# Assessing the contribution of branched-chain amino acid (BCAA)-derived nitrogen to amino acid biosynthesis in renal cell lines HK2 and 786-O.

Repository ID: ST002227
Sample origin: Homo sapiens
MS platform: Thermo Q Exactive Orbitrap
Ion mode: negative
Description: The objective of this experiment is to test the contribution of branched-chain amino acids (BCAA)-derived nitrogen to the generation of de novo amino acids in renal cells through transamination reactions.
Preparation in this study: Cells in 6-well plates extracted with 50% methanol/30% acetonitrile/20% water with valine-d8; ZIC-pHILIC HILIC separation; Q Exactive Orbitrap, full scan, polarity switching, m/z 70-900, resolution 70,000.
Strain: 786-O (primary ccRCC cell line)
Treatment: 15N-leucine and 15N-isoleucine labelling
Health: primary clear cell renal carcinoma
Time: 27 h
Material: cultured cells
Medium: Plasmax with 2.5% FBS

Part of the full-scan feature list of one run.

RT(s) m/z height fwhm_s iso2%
428 180.066 3.1e6 19 -
429 234.020 1.2e6 15 41
432 256.093 1.9e6 16 -
432 87.045 1.6e6 141 -
434 115.076 2.5e6 225 -
434 135.030 1.5e6 26 -
434 222.098 1.4e6 21 -
434 143.107 1.2e6 25 -
439 167.021 8.8e6 9 -
442 143.107 1.2e6 11 -
453 172.957 1.4e6 8 -
454 143.107 1.2e6 31 -
459 172.957 1.8e6 6 -
465 95.976 2.9e6 19 6
465 217.048 2.8e6 30 -
471 181.071 2.6e6 33 -
472 94.980 6.2e6 8 -
476 134.865 7.6e6 5 -
476 132.868 7.0e6 5 -
476 169.834 5.5e6 5 -
476 183.082 4.1e6 6 -
476 167.836 3.9e6 5 -
476 237.124 3.2e6 170 -
476 287.052 3.1e6 5 -
476 171.831 2.6e6 5 -
476 168.033 2.5e6 5 -
476 136.863 2.1e6 5 -
476 134.894 1.8e6 5 -
476 128.035 1.5e6 5 -
478 245.043 2.4e6 20 2
480 123.902 2.1e6 99 -
480 173.081 1.4e6 23 -
485 94.980 6.2e6 6 -
485 166.054 1.7e6 249 -
486 143.107 1.2e6 11 -
494 93.034 2.0e6 108 -
495 94.980 6.4e6 5 -
495 143.107 1.2e6 21 -
500 178.072 1.4e7 16 1
503 94.980 6.8e6 21 -
503 172.957 3.6e6 44 -
504 165.019 1.0e7 15 1
504 91.022 2.6e6 48 -
506 195.051 1.6e6 27 -
508 165.019 1.1e7 9 -
508 121.029 3.7e6 32 -
508 172.957 3.6e6 9 -
516 323.021 3.1e6 33 -
518 215.012 5.7e6 33 -
519 143.107 1.2e6 9 -
520 165.040 2.6e6 8 -
523 215.032 1.6e6 30 39
524 120.066 1.3e6 8 -
525 298.114 4.1e6 15 2
526 143.107 1.1e6 6 -
528 165.040 3.5e6 9 2
528 172.957 2.6e6 11 -
528 292.016 1.4e6 15 -
529 118.051 1.1e7 19 -
529 126.003 1.8e6 5 -
533 123.902 1.5e6 9 -
534 120.066 1.2e6 14 -
534 121.029 1.1e6 24 -
535 124.007 8.1e7 9 -
538 249.021 2.0e6 13 10
538 87.045 1.6e6 10 -
539 297.972 3.0e6 20 -
539 93.034 2.0e6 94 -
540 126.003 3.9e6 19 -
541 94.980 6.3e6 11 -
543 304.070 3.0e6 26 -
545 271.004 3.4e6 23 11
545 172.957 2.8e6 10 -
550 100.985 1.3e6 11 -
555 118.051 1.5e6 7 -
557 94.980 7.2e6 13 -
557 88.040 3.0e6 5 -
558 172.957 5.0e6 15 -
560 88.040 6.1e6 7 -
563 120.066 1.2e6 11 -
563 334.125 1.1e6 16 -
564 94.980 8.5e6 10 -
564 143.107 1.2e6 38 -
567 88.040 9.2e6 6 -
567 195.050 7.3e6 25 2
567 157.123 1.1e6 83 -
569 130.062 6.5e6 16 1
569 283.113 1.6e6 14 -
569 152.044 1.1e6 17 -
570 171.006 1.0e7 7 -
570 143.107 1.2e6 9 -
572 154.062 2.6e7 21 -
572 88.040 8.7e6 11 -
572 387.165 1.6e6 14 -
575 318.095 1.9e7 19 2
577 171.006 1.1e7 9 1
577 256.095 2.6e6 19 -
577 197.022 2.1e6 19 -
578 91.022 2.7e6 113 -
578 123.902 2.1e6 78 -
578 143.107 1.2e6 18 -
583 382.074 1.0e7 16 -
583 173.045 1.3e6 20 -
584 383.072 2.5e6 16 -
588 172.957 5.7e6 9 -
588 87.045 1.6e6 85 -
589 94.980 8.1e6 25 -
592 154.947 1.4e6 33 -
599 143.107 1.2e6 28 -
603 127.051 1.3e6 15 -
603 313.113 1.2e6 11 -
604 145.061 2.7e7 15 1
604 319.027 1.7e6 14 6
607 94.980 8.1e6 5 -
607 131.046 3.1e6 14 -
608 100.985 1.5e6 51 -
610 487.178 3.8e6 11 5
612 473.162 1.1e6 11 6
614 377.085 1.1e6 13 32
615 341.108 1.4e7 15 2
615 404.104 4.5e6 15 4
615 161.045 3.2e6 6 -
619 172.957 6.4e6 14 -
620 232.924 1.4e6 41 -
623 194.905 1.8e6 46 -
624 161.045 6.4e6 11 1
624 145.050 2.8e6 7 -
624 104.035 2.1e6 6 -
624 173.045 1.1e6 19 -
625 101.061 2.6e6 210 -
625 488.162 1.3e6 11 10
627 218.066 2.3e6 9 -
627 100.985 1.5e6 12 -
627 168.027 1.5e6 5 -
628 145.050 2.9e6 9 -
629 328.058 2.1e6 15 -
629 152.534 1.2e6 14 -
630 306.076 1.1e8 14 -
630 307.073 2.9e7 14 5
630 308.072 3.6e6 14 4
632 129.032 4.5e6 6 -
632 188.056 4.3e6 16 1
632 168.027 4.0e6 6 -
632 143.107 1.2e6 32 -
633 157.123 1.1e6 114 -
634 147.042 6.8e7 9 -
634 123.902 1.9e6 21 -
635 87.045 1.5e6 14 -
637 146.045 2.5e8 15 2
637 128.035 2.0e7 15 2
637 129.032 5.6e6 5 -
637 103.053 5.1e6 15 -
637 315.081 2.7e6 14 -
637 316.077 1.5e6 14 -
638 102.056 1.8e7 15 1
638 168.027 5.3e6 11 2
638 169.024 1.4e6 16 -
639 101.061 2.9e6 27 -
639 93.034 2.1e6 18 -
640 91.022 2.7e6 78 -
642 226.039 4.5e6 10 6
642 540.053 1.6e6 13 8
642 209.012 1.4e6 11 7
643 662.101 4.6e6 14 10
644 214.048 1.4e7 13 2
645 147.030 2.3e6 5 -
645 123.902 1.8e6 39 -
647 132.868 8.0e6 4 -
647 134.894 2.6e6 8 -
647 96.969 1.8e6 5 -
647 183.082 1.1e6 9 -
651 172.957 1.8e6 10 -
654 175.037 2.9e6 11 -
656 132.030 4.4e7 14 1
656 174.040 1.4e7 11 1
656 133.027 1.2e7 14 -
656 147.030 9.2e6 15 1
656 88.040 1.6e6 13 -
656 102.056 1.4e6 13 -
657 101.061 2.6e6 63 -
658 131.082 1.4e6 14 -
659 174.088 2.0e6 15 -
661 172.957 3.8e6 6 -
661 133.033 1.3e6 6 -
662 143.107 1.1e6 5 -
668 94.980 8.5e6 15 -
670 172.957 8.7e6 9 -
670 154.947 1.6e6 15 -
670 143.107 1.1e6 15 -
672 404.104 1.8e6 18 4
672 161.045 1.8e6 10 -
672 116.928 1.2e6 9 -
672 341.108 1.1e6 18 3
673 96.969 1.2e6 5 -
675 94.980 8.4e6 4 -
675 172.957 8.2e6 18 -
677 103.004 5.9e6 8 -
677 352.997 4.9e6 11 53
677 356.992 1.8e6 11 4
678 116.928 1.4e6 18 -
680 117.019 3.7e6 14 -
682 96.969 1.1e6 13 -
685 147.030 1.1e7 13 1
685 94.980 8.6e6 15 -
685 129.019 1.5e6 11 -
688 143.107 1.1e6 13 -
690 145.014 1.5e7 13 1
690 101.024 4.3e6 13 -
690 90.971 1.3e6 36 -
691 172.957 6.0e6 9 -
692 179.056 3.3e7 14 1
692 359.119 2.0e6 10 3
692 96.969 1.4e6 10 -
693 215.032 1.4e6 8 35
693 123.902 1.2e6 14 -
696 96.969 1.3e6 18 -
697 133.014 1.6e6 9 -
698 606.074 8.3e6 11 8
701 94.980 7.9e6 8 -
705 194.905 3.8e6 73 -
705 116.928 2.0e6 25 -
705 123.902 1.2e6 32 -
707 172.957 7.9e6 18 -
707 232.924 1.5e6 54 -
707 154.947 1.5e6 19 -
711 90.971 1.5e6 20 -
712 165.019 1.8e6 10 -
714 116.928 1.3e6 9 -
715 90.971 1.5e6 4 -
716 143.107 1.2e6 14 -
717 87.045 1.6e6 5 -
719 90.971 1.5e6 26 -
720 133.014 1.5e8 14 1
720 115.003 1.2e7 13 1
721 93.034 2.0e6 67 -
722 87.045 1.5e6 5 -
725 96.969 2.4e7 5 -
727 182.996 1.3e6 10 -
729 152.986 2.9e7 10 5
729 87.045 1.6e6 10 -
730 195.992 1.1e6 10 5
732 96.960 5.7e6 4 -
732 78.959 4.2e6 9 -
732 174.946 2.5e6 10 -
734 115.003 1.3e6 14 -
735 168.981 6.1e6 13 4
735 254.913 1.3e6 47 -
735 143.107 1.1e6 17 -
736 176.935 9.9e6 26 -
736 78.959 4.4e6 10 -
736 180.981 2.7e6 15 5
737 194.946 2.0e7 26 2
739 96.969 5.5e7 21 1
739 292.923 6.1e6 24 3
739 91.022 2.7e6 20 -
739 216.928 1.3e6 40 -
740 214.969 2.6e6 14 10
741 96.960 8.1e6 20 -
744 196.894 1.1e7 42 -
744 194.937 2.1e6 38 -
744 197.894 1.3e6 42 -
744 143.107 1.2e6 29 -
746 96.960 8.1e6 7 -
746 565.047 4.6e6 11 8
746 178.884 1.3e6 42 -
747 200.986 2.9e6 12 5
752 96.969 4.5e7 27 -
754 247.990 8.8e6 12 8
754 168.981 4.8e6 11 -
756 149.009 3.8e6 14 1
756 91.022 2.9e6 15 -
757 184.958 1.5e6 14 8
759 93.034 1.9e6 201 -
760 87.045 1.5e6 24 -
766 191.019 1.7e6 49 -
767 94.980 8.6e6 45 -
767 90.971 1.5e6 23 -
772 91.022 2.5e6 5 -
772 133.014 1.3e6 13 -
774 94.981 1.5e7 11 3
775 138.970 4.7e7 13 4
775 196.976 1.1e6 15 4
776 96.969 2.3e7 16 -
778 87.045 1.6e6 24 -
779 90.971 1.7e6 13 -
780 94.981 1.0e7 6 -
780 88.988 2.2e6 8 -
781 96.960 1.7e7 4 -
781 173.009 1.5e7 4 -
781 111.009 1.2e6 5 -
784 94.980 7.6e6 112 -
784 154.965 5.2e6 7 5
785 173.009 2.5e7 5 -
785 288.352 1.8e6 24 -
788 118.942 2.2e6 12 -
788 216.909 1.5e6 10 -
789 194.927 5.6e7 12 9
789 173.009 2.8e7 5 1
789 129.019 1.1e7 16 1
789 111.009 2.6e6 15 -
789 115.076 2.4e6 93 -
789 85.029 2.2e6 12 -
790 96.960 9.9e7 10 5
793 91.022 3.0e6 39 -
793 101.061 2.7e6 325 -
793 196.885 1.2e6 15 -
793 143.107 1.2e6 28 -
794 96.969 1.3e7 16 -
794 264.942 1.2e6 7 -
794 78.959 1.2e6 7 -
795 194.936 3.4e6 9 -
795 174.937 1.9e6 16 -
796 138.970 1.9e6 11 -
798 196.894 3.7e6 11 -
803 505.988 1.5e6 43 -
806 189.040 4.1e6 10 1
806 175.024 2.3e6 5 -
806 133.014 1.2e6 26 -
810 96.969 1.0e7 6 -
810 175.024 3.1e6 8 1
811 87.045 1.5e6 188 -
811 116.928 1.3e6 6 -
813 191.019 4.3e7 15 1
813 111.009 2.3e6 16 -
815 170.942 1.4e6 5 -
815 143.107 1.1e6 9 -
819 170.942 2.4e6 5 9
819 172.957 1.2e6 19 -
823 96.969 9.2e6 13 -
824 90.971 2.1e6 44 -
830 96.969 7.3e6 5 -
842 143.107 1.1e6 11 -
849 96.969 5.4e6 5 -
854 90.971 2.3e6 31 -
860 172.957 2.6e6 47 -
861 143.107 1.1e6 8 -
863 96.969 4.9e6 5 -
865 91.022 2.6e6 50 -
870 90.971 2.4e6 18 -
874 172.957 2.5e6 9 -
879 96.969 4.1e6 13 -
881 320.062 2.6e6 10 2
881 90.971 2.5e6 12 -
881 172.957 2.5e6 9 -
884 194.905 1.1e7 130 -
884 116.928 4.2e6 179 -
884 272.883 1.8e6 111 -
884 195.905 1.8e6 130 -
893 96.969 3.6e6 47 -
896 143.107 1.1e6 38 -
900 94.980 5.9e6 15 -
900 91.022 2.5e6 18 -
905 172.957 2.6e6 9 -
908 90.971 2.7e6 7 -
913 172.957 3.0e6 9 -
914 94.980 6.0e6 17 -
914 91.022 2.6e6 53 -
915 90.971 2.7e6 5 -
919 172.957 2.9e6 46 -
926 90.971 2.9e6 13 -
927 94.980 6.0e6 8 -
942 143.107 1.1e6 6 -
948 94.981 5.1e6 9 -
958 143.107 1.1e6 22 -
959 94.980 5.9e6 15 -
959 90.971 3.1e6 14 -
967 94.980 5.6e6 10 -
971 172.957 2.1e6 64 -
978 94.980 5.8e6 11 -
984 93.034 1.8e6 109 -
986 91.022 2.6e6 34 -
991 90.971 3.1e6 5 -
992 91.022 2.5e6 35 -
996 94.980 5.8e6 12 -
996 143.107 1.1e6 19 -
997 90.971 3.4e6 10 -
1010 94.980 5.8e6 14 -
1013 90.971 3.3e6 5 -
1014 143.107 1.1e6 8 -
1015 94.980 5.1e6 6 -
1022 100.985 3.9e6 6 -
1028 90.971 3.4e6 27 -
1034 87.045 1.4e6 266 -
1037 100.985 1.6e7 6 -
1037 156.943 1.9e6 11 -
1037 143.107 1.1e6 58 -
1038 166.957 3.1e6 4 -
1038 91.022 2.6e6 36 -
1041 156.943 2.2e6 14 -
1043 80.012 5.9e6 11 -
1043 328.879 1.1e6 23 -
1044 96.988 2.6e6 6 -
1044 222.914 1.6e6 37 -
1046 101.061 2.3e6 15 -
1046 262.907 1.1e6 30 -
1048 171.960 4.2e6 19 -
1048 277.924 3.6e6 17 -
1048 256.926 2.5e6 17 -
1048 343.896 2.3e6 15 -
1048 310.934 2.0e6 15 -
